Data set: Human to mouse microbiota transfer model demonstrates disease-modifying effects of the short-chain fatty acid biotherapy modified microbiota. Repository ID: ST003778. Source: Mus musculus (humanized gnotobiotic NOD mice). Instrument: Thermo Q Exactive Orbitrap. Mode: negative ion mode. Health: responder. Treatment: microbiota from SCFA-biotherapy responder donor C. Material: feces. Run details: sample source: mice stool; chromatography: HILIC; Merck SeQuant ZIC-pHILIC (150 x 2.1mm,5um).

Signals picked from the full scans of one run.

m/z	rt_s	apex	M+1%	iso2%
272.114	591	3.0e5	-	-
197.118	591	2.7e5	-	-
167.002	591	2.4e5	-	-
216.034	591	5.0e5	-	-
291.109	591	4.8e5	-	-
356.147	591	4.2e5	-	-
281.035	591	4.0e5	-	-
130.051	591	2.9e5	-	-
163.025	591	2.7e5	-	-
186.970	592	5.3e5	-	-
251.103	592	2.8e5	-	-
361.114	593	1.6e6	-	-
265.044	593	1.4e6	11	-
306.057	593	1.1e6	-	-
275.077	593	5.3e5	-	-
514.325	593	5.0e5	-	-
147.045	593	3.5e5	-	-
143.071	593	3.0e5	-	-
149.045	593	2.9e5	-	-
217.083	593	2.4e5	-	-
279.109	593	2.2e5	-	-
259.118	594	8.6e5	-	-
279.038	594	8.4e5	-	-
327.072	594	7.6e5	-	-
327.044	594	5.3e5	-	-
298.092	594	3.2e5	-	-
116.035	594	3.0e5	-	-
210.992	594	2.8e5	-	-
174.099	595	2.2e6	-	-
165.023	595	1.4e6	-	-
249.007	595	5.8e5	-	-
305.036	595	4.1e5	-	-
246.045	595	2.9e5	-	-
284.054	595	2.6e5	-	-
349.114	596	6.5e5	-	-
169.051	596	5.8e5	-	-
261.134	596	5.5e5	-	-
493.098	596	3.7e5	-	-
412.124	596	2.8e5	-	-
228.051	596	2.6e5	-	-
156.078	596	2.5e5	-	-
243.051	596	2.3e5	-	-
275.102	597	5.4e5	-	-
248.058	597	4.3e5	-	-
365.196	597	3.4e5	-	-
247.028	597	3.4e5	-	-
227.023	597	2.5e5	-	-
569.112	597	2.4e5	-	-
227.067	598	7.7e5	-	-
292.104	598	6.2e5	-	-
167.035	598	5.4e5	-	-
122.066	598	4.0e5	-	-
268.094	598	3.9e5	-	-
114.020	598	3.4e5	-	-
342.119	598	2.4e5	-	-
451.066	599	1.3e6	18	-
273.081	599	3.8e5	-	-
263.023	599	3.6e5	-	-
225.052	599	3.0e5	-	-
215.104	599	2.7e5	-	-
171.041	599	2.6e5	-	-
362.117	600	2.8e5	-	-
153.019	600	2.4e5	-	-
245.139	601	1.4e6	21	-
270.061	601	4.1e5	-	-
330.118	601	3.0e5	-	-
182.095	601	2.8e5	-	-
205.051	601	2.6e5	-	-
283.118	601	2.5e5	-	-
431.119	601	2.4e6	20	-
201.113	601	1.8e6	-	-
265.119	601	1.1e6	-	-
184.073	601	6.2e5	-	-
412.055	601	3.6e5	-	-
207.029	601	3.4e5	-	-
246.061	601	2.4e5	-	-
414.140	601	2.2e5	-	-
174.041	602	7.2e5	-	-
659.332	602	6.4e5	42	-
100.053	602	4.1e5	-	-
204.981	602	3.7e5	-	-
268.971	603	4.4e5	-	-
267.018	603	3.6e5	-	-
228.979	604	2.3e6	8	-
236.078	604	2.2e6	-	-
323.077	604	1.1e6	-	-
285.109	604	1.0e6	-	-
201.052	604	7.0e5	-	-
292.140	604	2.7e5	-	-
421.129	604	2.6e5	-	-
303.144	604	2.6e5	-	-
541.206	604	2.4e5	-	-
246.045	604	2.3e5	-	-
287.023	604	2.2e5	-	-
395.146	604	2.2e5	-	-
331.102	605	5.3e5	-	-
223.082	605	3.8e5	-	-
347.125	605	3.4e5	-	-
465.151	605	2.9e5	-	-
357.130	605	2.9e5	-	-
162.056	605	2.3e5	-	-
158.046	606	8.9e5	-	-
343.150	606	5.3e5	-	-
379.150	606	4.0e5	-	-
213.060	606	2.5e5	-	-
209.996	606	2.4e5	-	-
206.981	607	5.4e5	-	-
339.119	607	4.7e5	-	-
315.120	607	3.1e5	-	-
268.997	607	2.7e5	-	-
453.101	607	2.7e5	-	-
244.082	608	2.0e6	9	-
193.072	608	5.6e5	-	-
243.098	608	4.7e5	-	-
404.167	608	3.2e5	-	-
257.114	610	3.7e5	-	-
300.108	610	2.3e5	-	-
122.061	611	2.7e5	-	-
157.013	611	1.0e6	-	-
258.061	611	3.5e5	-	-
225.077	611	2.7e5	-	-
388.121	611	2.7e5	-	-
354.060	611	2.2e5	-	-
305.116	612	4.5e5	-	-
292.081	612	3.1e5	-	-
769.157	612	2.8e5	-	-
237.040	612	2.4e5	-	-
350.136	612	2.2e5	-	-
384.075	613	6.9e5	-	-
218.103	613	5.7e5	-	-
141.019	613	5.2e5	-	-
273.182	613	3.6e5	-	-
403.086	613	2.5e5	-	-
197.005	613	2.5e5	-	-
228.099	614	1.7e6	-	-
273.038	614	4.9e5	-	-
112.052	614	3.7e5	-	-
110.036	615	1.1e6	-	-
248.065	615	4.0e5	-	-
159.066	615	3.2e5	-	-
393.082	615	2.4e5	-	-
570.135	616	5.1e5	-	-
196.072	616	4.9e5	-	-
487.305	616	4.0e5	-	-
290.124	616	4.0e5	-	-
539.139	616	3.9e5	-	-
187.025	616	2.5e5	-	-
140.035	616	2.2e5	-	-
235.082	617	1.9e6	-	-
201.040	617	1.6e6	-	-
220.073	617	9.9e5	-	-
282.121	617	6.7e5	-	-
172.025	617	4.1e5	-	-
384.578	617	2.8e5	-	-
433.113	617	2.6e5	-	-
213.007	617	2.6e5	-	-
270.073	617	2.5e5	-	-
284.126	617	2.2e5	-	-
249.061	618	2.1e6	-	-
363.142	618	9.0e5	-	-
307.130	618	8.7e5	-	-
457.155	618	2.4e5	-	-
176.046	619	9.5e5	-	-
239.067	620	1.3e6	-	-
246.087	620	5.3e5	-	-
326.110	620	5.3e5	-	-
155.082	620	3.9e5	-	-
100.040	620	3.5e5	-	-
177.077	620	3.0e5	-	-
149.082	620	2.7e5	-	-
367.150	620	2.2e5	-	-
284.044	621	9.7e5	-	-
306.097	621	4.4e5	-	-
153.039	621	3.8e5	-	-
210.088	621	3.0e5	-	-
271.082	621	1.2e6	-	-
87.009	621	4.5e5	-	-
294.084	621	4.1e5	-	-
431.083	621	3.5e5	-	-
135.066	621	3.0e5	-	-
263.078	622	7.1e5	-	-
224.984	622	2.4e5	-	-
345.130	622	2.2e5	-	-
307.083	623	9.6e5	-	-
253.131	623	3.5e5	-	-
258.077	623	2.8e5	-	-
184.025	623	2.7e5	-	-
309.019	623	2.5e5	-	-
187.036	623	2.4e5	-	-
297.109	624	1.3e6	-	-
276.109	624	4.1e5	-	-
206.950	624	3.7e5	-	-
189.077	624	3.5e5	-	-
380.095	624	2.5e5	-	-
215.075	624	2.4e5	-	-
278.096	624	2.3e5	-	-
320.077	625	1.4e6	27	-
317.124	625	5.8e5	-	-
385.092	625	2.5e5	-	-
157.051	626	8.7e5	-	-
127.040	626	6.4e5	-	-
334.114	626	3.9e5	-	-
251.023	626	2.8e5	-	-
246.989	626	2.5e5	-	-
155.046	626	2.3e5	-	-
191.013	627	9.7e5	-	-
230.066	627	7.6e5	-	-
289.165	627	3.7e5	-	-
155.035	628	9.2e5	-	-
134.049	628	8.2e5	-	-
396.129	628	6.0e5	-	-
159.535	628	5.7e5	-	-
255.043	628	5.3e5	45	-
478.112	628	3.2e5	-	-
150.017	628	3.0e5	-	-
309.059	628	2.4e5	-	-
397.160	628	2.4e5	-	-
249.087	628	2.2e5	-	-
152.036	629	8.3e5	-	-
129.019	629	4.3e5	-	-
153.030	629	4.2e5	-	-
321.109	629	2.9e5	-	-
91.040	630	2.4e6	-	-
527.161	630	1.3e6	-	-
192.088	630	8.3e5	-	-
263.023	630	3.3e5	-	-
173.057	630	3.0e5	-	-
465.235	630	2.8e5	-	-
399.151	630	2.5e5	-	-
346.114	630	2.3e5	-	-
283.094	631	1.7e6	-	-
287.103	631	7.0e5	-	-
368.146	631	3.9e5	-	-
328.103	631	3.3e5	-	-
291.018	631	2.5e5	-	-
405.107	631	2.3e5	-	-
383.069	631	2.4e6	41	-
364.151	631	2.2e6	21	-
396.188	631	1.4e6	21	-
186.041	631	4.2e5	-	-
228.932	631	4.1e5	-	-
263.066	631	3.8e5	-	-
103.040	631	3.4e5	-	-
223.046	631	2.8e5	-	-
181.572	632	6.8e5	-	-
767.145	632	6.7e5	50	-
162.049	632	4.7e5	-	-
180.044	632	4.4e5	-	-
528.162	632	4.2e5	-	-
108.045	632	3.4e5	-	-
274.047	632	3.3e5	-	-
141.056	632	2.7e5	-	-
318.119	632	2.7e5	-	-
314.155	633	8.5e5	19	-
87.009	633	5.8e5	-	-
335.133	633	5.6e5	-	-
218.111	633	3.5e5	-	-
677.341	633	3.0e5	-	-
108.050	633	2.9e5	-	-
347.114	633	2.7e5	-	-
801.175	633	2.3e5	-	-
184.061	634	2.2e6	13	-
331.013	634	1.7e6	16	-
345.080	634	1.2e6	-	-
268.059	634	9.6e5	-	-
370.060	634	7.1e5	-	-
165.003	634	6.8e5	-	-
307.103	634	5.1e5	-	-
229.108	634	4.3e5	-	-
333.028	634	3.2e5	-	-
227.103	634	3.1e5	-	-
351.156	634	3.0e5	-	-
245.114	634	2.8e5	-	-
298.091	634	2.5e5	-	-
171.030	634	2.5e5	-	-
799.171	635	9.8e5	-	-
156.943	635	3.9e5	-	-
213.077	635	3.1e5	-	-
288.082	635	3.1e5	-	-
204.051	636	2.6e6	-	-
180.052	636	7.4e5	-	-
161.034	636	7.2e5	-	-
153.998	636	5.4e5	-	-
403.123	636	3.5e5	-	-
343.082	636	2.8e5	-	-
358.114	636	2.5e5	-	-
315.094	636	2.5e5	-	-
339.155	636	2.4e5	-	-
199.097	637	5.9e5	-	-
258.061	637	5.5e5	-	-
145.050	637	4.7e5	-	-
248.017	637	4.1e5	-	-
244.127	637	4.0e5	-	-
121.041	637	4.0e5	-	-
213.099	637	3.3e5	-	-
273.097	637	2.9e5	-	-
169.098	637	2.3e5	-	-
121.058	638	8.5e5	-	-
142.051	638	6.9e5	-	-
800.173	638	4.6e5	-	-
278.090	638	3.5e5	-	-
199.072	638	2.8e5	-	-
411.203	638	2.8e5	-	-
476.085	638	2.5e5	-	-
170.057	638	2.3e5	-	-
249.088	638	2.3e5	-	-
156.030	638	2.2e5	-	-
325.115	639	1.8e6	-	-
537.124	639	1.6e6	32	-
329.135	639	4.1e5	-	-
367.114	639	3.1e5	-	-
237.062	639	3.0e5	-	-
215.103	639	2.9e5	-	-
575.121	639	2.6e5	-	-
239.103	639	2.4e5	-	-
152.008	639	2.3e5	-	-
399.584	640	1.3e6	34	-
237.098	640	7.2e5	-	-
322.093	640	3.5e5	-	-
250.072	640	2.9e5	-	-
162.077	641	1.1e6	-	-
339.072	641	8.1e5	-	-
181.087	641	5.6e5	-	-
409.124	641	5.5e5	-	-
298.105	641	5.0e5	-	-
167.002	641	4.4e5	-	-
278.077	641	2.8e5	-	-
341.147	641	2.3e6	-	-
297.061	641	1.8e6	-	-
187.072	641	1.2e6	-	-
297.036	641	9.9e5	29	-
93.045	641	8.0e5	-	-
331.117	641	7.9e5	-	-
277.093	642	2.6e6	-	-
595.129	642	1.7e6	-	-
303.072	642	9.0e5	-	-
189.088	642	5.7e5	-	-
136.040	642	4.2e5	-	-
273.110	642	4.0e5	-	-
211.062	642	3.5e5	-	-
300.138	642	3.4e5	-	-
138.019	642	3.2e5	-	-
96.960	642	2.7e5	-	-
123.902	643	1.2e6	-	-
157.062	643	1.1e6	-	-
530.150	643	9.1e5	-	-
221.012	643	8.4e5	-	-
238.072	643	7.5e5	-	-
260.114	643	7.2e5	-	-
96.970	643	5.0e5	-	-
334.060	643	3.5e5	-	-
270.110	643	2.9e5	-	-
149.045	644	2.1e6	-	-
215.083	644	1.9e6	-	-
180.981	644	1.7e6	-	-
304.103	644	7.2e5	-	-
243.017	644	5.8e5	-	-
579.145	644	5.4e5	-	-
206.013	645	2.3e6	-	-
114.056	645	1.3e6	-	-
224.093	645	8.7e5	-	-
123.045	645	4.3e5	-	-
164.002	645	4.1e5	-	-
314.088	645	3.3e5	-	-
133.014	645	3.3e5	-	-
438.104	646	1.1e6	-	-
151.040	646	1.1e6	-	-
142.543	646	1.1e6	-	-
194.057	646	9.5e5	-	-
259.046	646	7.7e5	-	-
225.077	646	7.0e5	-	-
457.062	646	6.2e5	-	-
246.052	646	6.1e5	-	-
259.130	646	5.7e5	-	-
165.066	646	5.4e5	-	-
342.150	646	5.0e5	-	-
393.082	646	4.7e5	-	-
114.019	646	4.4e5	-	-
94.030	646	3.3e5	-	-
229.018	647	1.3e6	-	-
206.102	647	9.3e5	-	-
368.098	647	8.2e5	-	-
297.563	647	7.7e5	-	-
153.029	647	7.2e5	-	-
123.056	647	5.8e5	-	-
144.045	647	5.3e5	-	-
162.063	647	5.0e5	-	-
155.010	647	3.3e5	-	-
206.019	648	2.6e6	-	-
435.080	648	2.3e6	23	-
164.064	648	1.9e6	-	-
187.061	648	1.5e6	-	-
191.056	648	1.3e6	-	-
327.119	648	8.4e5	-	-
134.061	648	7.6e5	-	-
338.110	648	7.5e5	-	-
220.082	648	6.8e5	-	-
270.045	648	6.2e5	-	-
322.093	648	5.5e5	-	-
158.082	648	3.5e5	-	-
